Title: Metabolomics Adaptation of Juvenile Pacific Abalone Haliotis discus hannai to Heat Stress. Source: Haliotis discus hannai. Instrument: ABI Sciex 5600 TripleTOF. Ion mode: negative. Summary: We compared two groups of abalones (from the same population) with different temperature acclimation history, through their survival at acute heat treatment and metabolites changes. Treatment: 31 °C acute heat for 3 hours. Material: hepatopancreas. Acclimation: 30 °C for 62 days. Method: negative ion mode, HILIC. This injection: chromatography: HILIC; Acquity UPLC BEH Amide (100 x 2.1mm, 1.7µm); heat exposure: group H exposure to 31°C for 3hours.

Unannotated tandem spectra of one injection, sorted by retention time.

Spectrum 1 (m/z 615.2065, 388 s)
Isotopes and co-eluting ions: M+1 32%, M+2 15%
-----
89.023   100%
175.031   75%
427.101   75%
61.989   50%
446.096   50%
547.186   50%
132.031   25%
161.044   25%
179.057   25%
214.026   25%
282.017   25%
349.057   25%
383.120   25%
484.321   25%
-----

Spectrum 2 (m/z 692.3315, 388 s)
-----
505.207   100%
319.109   29%
405.156   29%
387.141   19%
132.024   10%
197.051   10%
487.195   10%
572.186   10%
674.205   10%
99.048   8%
145.007   8%
153.000   8%
180.074   8%
185.985   8%
-----

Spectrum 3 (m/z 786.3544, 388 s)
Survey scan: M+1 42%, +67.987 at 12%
-----
505.207   100%
583.237   67%
768.288   67%
322.109   33%
692.222   33%
726.019   33%
726.178   33%
58.027   29%
99.010   29%
100.041   29%
117.930   29%
120.875   29%
126.053   29%
158.044   29%
-----

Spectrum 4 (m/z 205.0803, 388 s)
-----
59.011   100%
60.996   100%
124.007   100%
45.003   86%
69.005   86%
71.016   86%
80.915   86%
84.061   86%
85.033   86%
87.056   86%
89.994   86%
113.021   86%
127.047   86%
133.003   86%
-----

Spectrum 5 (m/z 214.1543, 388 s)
-----
88.045   100%
71.016   67%
83.046   67%
154.000   67%
42.000   33%
78.963   33%
80.045   33%
170.143   33%
65.998   29%
69.033   29%
80.964   29%
86.028   29%
96.010   29%
99.023   29%
-----

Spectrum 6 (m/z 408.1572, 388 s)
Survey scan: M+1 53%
-----
87.009   100%
96.012   100%
146.042   100%
244.011   100%
261.082   100%
326.007   100%
370.239   100%
373.081   100%
390.125   100%
61.991   86%
71.013   86%
102.017   86%
120.010   86%
127.022   86%
-----

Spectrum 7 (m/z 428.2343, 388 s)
-----
61.989   100%
98.024   100%
59.015   50%
132.034   50%
177.030   50%
200.055   50%
257.114   50%
273.037   50%
384.224   50%
85.025   43%
87.007   43%
126.897   43%
133.027   43%
141.010   43%
-----

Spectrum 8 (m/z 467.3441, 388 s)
-----
122.975   100%
124.010   100%
61.990   50%
125.007   50%
142.048   50%
204.038   50%
221.073   50%
268.132   50%
313.163   50%
370.239   50%
428.247   50%
69.028   43%
79.955   43%
95.976   43%
-----

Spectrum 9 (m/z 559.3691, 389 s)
-----
61.989   100%
59.015   67%
87.009   67%
217.079   67%
235.083   67%
541.060   67%
160.059   33%
255.104   33%
515.216   33%
529.256   33%
541.282   33%
41.997   29%
73.030   29%
89.026   29%
-----

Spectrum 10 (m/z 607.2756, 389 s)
-----
190.070   100%
61.990   33%
209.057   33%
227.066   33%
506.187   33%
589.250   33%
72.010   29%
87.010   29%
89.022   29%
142.023   29%
222.018   29%
237.078   29%
241.076   29%
392.115   29%
-----

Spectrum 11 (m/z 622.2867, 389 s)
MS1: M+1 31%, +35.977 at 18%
-----
232.093   100%
61.987   14%
214.085   14%
607.226   14%
87.005   7%
170.049   7%
421.183   7%
441.938   7%
534.246   7%
578.239   7%
604.196   7%
74.021   6%
79.005   6%
79.956   6%
-----

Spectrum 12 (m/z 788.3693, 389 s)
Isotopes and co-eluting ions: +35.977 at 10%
-----
610.215   100%
674.355   100%
61.988   86%
89.052   86%
129.022   86%
154.996   86%
257.162   86%
270.142   86%
321.139   86%
332.087   86%
335.147   86%
366.988   86%
403.102   86%
405.054   86%
-----
